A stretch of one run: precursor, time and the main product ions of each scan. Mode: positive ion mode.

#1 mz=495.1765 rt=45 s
mz,intensity
166.0869,11
177.0544,15
229.0856,14
251.0700,26
259.0422,55
261.0579,26
265.0839,100
265.1567,25
266.0870,16
267.0997,40

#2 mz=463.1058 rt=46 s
mz,intensity
166.0853,11
177.0559,12
188.0746,13
203.1420,17
205.0948,15
205.1323,48
242.0929,12
243.0514,31
289.0918,36
463.1110,100

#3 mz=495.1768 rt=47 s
mz,intensity
166.0840,21
177.0556,34
251.0665,30
259.0439,83
261.0626,24
265.0854,100
265.1573,37
267.0985,59
289.0913,17
327.1656,25

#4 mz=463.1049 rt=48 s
mz,intensity
160.0739,19
166.0849,17
177.0538,23
205.0938,13
205.1346,17
229.0890,13
243.0398,11
289.0836,14
389.0638,19
463.1065,100

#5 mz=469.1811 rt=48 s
mz,intensity
175.0371,11
187.0359,15
189.0571,18
221.1265,16
229.0853,100
230.0892,11
243.1024,27
245.1161,21
289.0922,10
469.1825,40

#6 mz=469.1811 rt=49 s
mz,intensity
176.0723,24
187.0413,13
189.0545,14
221.1283,17
229.0863,100
243.1009,42
245.1168,32
259.0428,16
425.1914,16
469.1838,61

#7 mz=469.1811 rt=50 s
mz,intensity
175.0417,12
176.0726,10
188.0735,8
189.0538,13
205.0961,8
221.1277,12
229.0866,100
243.1015,42
245.1179,23
469.1823,44

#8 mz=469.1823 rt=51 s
mz,intensity
105.0314,12
160.0767,8
189.0538,24
221.1274,12
229.0869,100
242.1063,9
243.1010,43
245.1186,28
289.0901,9
469.1844,39

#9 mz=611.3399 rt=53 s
mz,intensity
105.0347,10
229.0911,14
243.0487,14
269.0631,5
287.0739,34
288.0728,6
289.0891,100
290.0966,8
349.1425,6
379.0611,7

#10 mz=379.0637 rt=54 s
mz,intensity
105.0327,57
116.0716,18
201.1283,18
229.0835,41
233.0246,90
240.0396,16
283.0894,21
313.1441,100
377.1084,16
379.0667,69

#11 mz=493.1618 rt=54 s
mz,intensity
177.0545,19
229.0869,18
245.1165,32
251.0683,34
259.0411,15
261.0571,17
265.0851,100
265.1550,28
266.0907,15
267.0980,53

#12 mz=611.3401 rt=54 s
mz,intensity
105.0351,10
215.0546,8
229.0877,7
243.0497,19
271.0772,8
287.0755,37
289.0902,100
290.0934,12
349.0933,8
349.1356,8

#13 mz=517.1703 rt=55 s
mz,intensity
205.0979,6
229.0872,16
243.0461,8
243.1020,9
259.0963,55
260.1005,7
287.0727,37
289.0910,100
290.0920,8
337.0564,8

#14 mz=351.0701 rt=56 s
mz,intensity
105.0319,17
123.0538,14
148.0718,20
165.9938,14
175.0649,12
220.1129,13
335.1590,12
349.0853,93
349.1432,100
351.0675,66

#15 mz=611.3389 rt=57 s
mz,intensity
105.0328,11
177.0542,5
229.0883,6
243.0511,10
287.0768,22
289.0901,100
290.0912,17
297.0594,7
349.0905,7
350.1423,6

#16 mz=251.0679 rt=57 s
mz,intensity
89.1109,4
105.0337,6
119.0492,3
136.0608,34
137.0545,4
138.9736,3
163.0376,7
190.0543,3
204.0628,8
251.0687,100

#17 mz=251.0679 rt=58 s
mz,intensity
101.0223,4
136.0606,28
137.0629,2
145.0262,3
163.0386,4
189.0493,2
195.0679,2
205.0058,2
227.0477,2
251.0695,100

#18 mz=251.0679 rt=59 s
mz,intensity
101.0228,3
105.0338,3
106.0345,3
123.0452,2
127.0402,2
136.0609,36
137.0630,5
177.0568,2
204.0545,2
251.0679,100

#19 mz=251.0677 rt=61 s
mz,intensity
105.0329,16
129.0153,7
136.0608,92
163.0410,6
174.9924,5
176.0692,4
195.0651,9
207.0142,4
248.9970,8
251.0673,100

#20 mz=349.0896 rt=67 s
mz,intensity
86.0991,4
100.0794,4
104.0724,4
123.0516,4
130.0671,3
139.0367,3
200.0761,3
293.0334,4
347.1267,5
349.0907,100

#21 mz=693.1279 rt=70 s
mz,intensity
147.0445,21
169.0237,13
177.0570,7
233.0276,48
337.0541,64
338.0555,7
349.0881,7
379.0665,100
380.0689,15
433.0918,10

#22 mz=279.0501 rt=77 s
mz,intensity
105.0330,100
106.0350,18
120.0789,20
137.0608,13
145.0456,12
177.0531,24
215.0670,12
247.0828,26
262.1114,32
279.0497,19

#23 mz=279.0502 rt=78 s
mz,intensity
86.9901,9
105.0333,100
120.0812,11
145.1038,16
189.0895,10
199.0823,10
219.0611,11
247.0790,17
277.1126,12
279.0539,16

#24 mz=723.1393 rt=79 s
mz,intensity
145.0285,9
177.0548,49
199.0390,17
233.0276,24
265.1532,27
337.0558,31
379.0684,5
409.0747,100
410.0796,16
411.0838,6

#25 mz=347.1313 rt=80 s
mz,intensity
105.0335,17
147.0442,11
166.0565,13
167.1039,14
177.0587,20
204.0644,16
243.1718,18
301.1271,20
311.1078,10
347.1323,100

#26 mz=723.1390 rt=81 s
mz,intensity
145.0300,10
147.0444,7
177.0551,42
199.0368,14
233.0265,26
265.1550,13
337.0545,25
338.0584,5
409.0754,100
410.0798,15

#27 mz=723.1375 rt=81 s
mz,intensity
145.0280,9
147.0433,6
177.0536,36
178.0563,6
199.0361,16
233.0270,29
337.0529,16
338.0526,6
409.0761,100
410.0793,18

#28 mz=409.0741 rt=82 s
mz,intensity
105.0336,3
117.0343,3
136.0615,11
145.0294,15
177.0557,41
178.0587,6
199.0362,16
233.0277,38
234.0307,7
409.0766,100

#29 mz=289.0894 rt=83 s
mz,intensity
128.0708,7
202.0842,5
229.0861,26
230.0922,5
243.0504,5
251.0704,8
267.0027,5
271.0806,4
285.0180,4
289.0891,100

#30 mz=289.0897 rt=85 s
mz,intensity
158.9947,3
193.0010,3
199.0505,3
229.0869,16
230.0909,5
230.1184,6
251.0691,3
269.0760,3
285.0135,3
289.0903,100

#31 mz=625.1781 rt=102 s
mz,intensity
287.0758,69
325.0694,71
355.0843,100
409.0932,82
457.1123,71
463.1229,76
487.1214,72
607.1718,98
622.0289,75
625.1709,95

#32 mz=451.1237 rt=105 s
mz,intensity
120.0801,34
121.0282,100
154.0870,40
163.0375,67
177.0520,74
229.0877,71
235.0601,42
297.0587,39
313.0703,40
433.1144,51

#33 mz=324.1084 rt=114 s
mz,intensity
124.0767,5
145.0292,23
177.0548,100
178.0584,11
239.0709,8
271.0952,6
281.0752,4
285.1104,4
297.1105,5

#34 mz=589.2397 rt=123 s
mz,intensity
147.0437,4
175.0394,19
176.0707,14
177.0530,3
207.0657,38
208.0685,4
221.1300,18
345.2427,3
587.2958,13
589.2398,100

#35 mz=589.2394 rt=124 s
mz,intensity
147.0436,6
175.0389,22
176.0695,14
177.0536,5
207.0657,42
208.0672,6
221.1302,17
345.2455,5
587.2896,18
589.2416,100

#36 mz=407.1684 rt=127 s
mz,intensity
86.0963,2
109.1021,3
137.0925,2
145.0482,4
165.0892,8
189.0977,2
191.0825,5
207.1024,3
393.1283,4
407.1681,100

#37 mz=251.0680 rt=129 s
mz,intensity
85.0627,16
144.0079,9
155.0694,12
160.0455,8
191.0296,9
195.0675,14
202.0445,8
216.8994,9
226.9329,9
251.0695,100

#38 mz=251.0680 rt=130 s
mz,intensity
83.9288,9
84.0831,9
98.9777,10
142.9791,11
155.0715,12
163.0287,11
185.0412,13
229.0687,10
233.0753,10
251.0707,100

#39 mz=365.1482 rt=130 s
mz,intensity
137.0578,76
170.0575,33
184.0738,27
212.0681,33
250.0859,21
278.0728,20
320.0885,58
324.1229,45
336.1220,100
365.1479,88

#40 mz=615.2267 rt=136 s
mz,intensity
177.0558,5
245.1140,3
289.0674,6
303.0503,14
304.0560,17
305.0616,3
332.1703,3
397.0865,3
525.1960,3
615.2283,100

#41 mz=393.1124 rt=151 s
mz,intensity
127.0399,2
187.0625,2
229.0933,3
231.0567,2
260.1826,2
307.1166,3
308.1148,2
331.1216,2
349.1278,11
393.1175,100

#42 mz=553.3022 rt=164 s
mz,intensity
120.0821,48
146.0590,76
165.0512,40
175.1107,58
177.0548,89
188.1444,100
229.0896,84
327.1589,95
380.1677,40
468.2144,75

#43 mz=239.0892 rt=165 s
mz,intensity
85.0304,3
112.0758,2
112.9945,3
134.1061,3
160.0856,2
169.1379,3
180.1054,5
203.0643,3
204.0821,3
239.0902,100

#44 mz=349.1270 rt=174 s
mz,intensity
127.0005,3
136.0758,2
164.0709,8
177.0597,2
182.0831,8
183.0826,3
245.1168,34
246.1125,5
347.1131,2
349.1272,100

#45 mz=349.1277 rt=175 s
mz,intensity
122.0591,7
126.9994,9
136.0757,19
164.0715,48
182.0808,67
183.0871,15
245.1174,57
246.1166,10
347.0825,9
349.1281,100

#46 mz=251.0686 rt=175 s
mz,intensity
83.0488,9
116.9853,9
181.1107,10
192.0546,11
204.1034,11
205.0462,9
211.0672,9
230.0683,10
236.1201,10
251.0715,100

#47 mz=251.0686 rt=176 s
mz,intensity
85.0667,10
129.0670,7
155.0718,8
184.9747,10
185.0262,8
193.0845,7
201.1262,8
233.1122,11
244.1310,7
251.0690,100

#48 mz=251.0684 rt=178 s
mz,intensity
93.0715,12
105.0525,11
106.0356,10
139.0778,12
154.0197,10
163.1125,11
175.1086,10
195.0672,25
221.0610,11
251.0696,100

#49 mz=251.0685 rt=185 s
mz,intensity
85.0278,20
86.0287,12
95.0872,15
105.0340,13
111.0627,12
165.0194,12
171.0230,14
220.0665,14
222.1019,12
251.0713,100

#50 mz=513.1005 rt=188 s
mz,intensity
145.0259,8
177.0546,43
178.0583,9
187.0222,6
199.0360,21
245.1143,6
259.0984,10
282.0855,6
337.0537,46
513.1047,100

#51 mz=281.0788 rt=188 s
mz,intensity
83.0455,9
105.0340,29
106.0412,14
191.1459,8
223.2101,9
234.9699,8
257.1045,10
263.0849,14
271.1824,11
281.0764,100

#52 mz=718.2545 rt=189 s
mz,intensity
137.0592,18
151.0401,20
177.0542,23
181.0491,10
191.0709,38
205.0861,10
209.0816,43
271.0603,100
272.0631,10
387.1410,27

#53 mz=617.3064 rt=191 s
mz,intensity
132.0535,4
137.0605,4
146.0601,7
160.0767,19
177.0575,5
205.1330,4
255.1164,5
271.0579,5
615.2752,6
617.3071,100

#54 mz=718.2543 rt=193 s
mz,intensity
137.0598,43
145.0263,25
149.0589,25
151.0379,44
163.0735,25
177.0555,88
191.0715,60
209.0818,100
229.0849,29
387.1465,73

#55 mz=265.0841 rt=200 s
mz,intensity
148.0771,9
177.0548,28
193.1371,9
195.0513,13
209.0458,17
213.0362,10
231.1396,9
259.1258,10
263.1562,17
265.0866,100

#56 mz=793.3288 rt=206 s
mz,intensity
189.0997,2
331.1739,12
332.1736,3
388.1985,7
445.1565,2
445.2210,6
457.1450,2
471.1958,2
773.3524,4
793.3286,100

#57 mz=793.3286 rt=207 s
mz,intensity
177.0524,4
257.0854,3
288.1310,3
331.1729,10
388.1941,6
405.1549,4
445.2201,5
471.2025,2
765.3383,2
793.3291,100

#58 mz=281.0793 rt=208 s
mz,intensity
98.9766,10
107.0853,9
147.0866,10
148.9873,12
177.0564,9
186.9950,9
192.1025,9
232.1710,10
279.1866,9
281.0763,100

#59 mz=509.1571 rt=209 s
mz,intensity
145.0291,18
177.0542,100
251.0677,32
265.0841,17
269.0838,11
281.0775,72
282.0784,14
299.0885,13
337.0526,19
507.2204,24

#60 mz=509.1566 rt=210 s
mz,intensity
145.0288,41
177.0546,100
178.0604,17
251.0677,36
265.0840,11
281.0795,85
282.0776,16
299.0869,23
337.0497,26
507.2223,44

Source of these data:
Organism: Citrus sinensis
MS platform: maXis 4G
Preparation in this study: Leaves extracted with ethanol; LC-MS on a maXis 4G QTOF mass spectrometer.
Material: leaf
Extract: ethanol
Method: maXis 4G LC-MS
Data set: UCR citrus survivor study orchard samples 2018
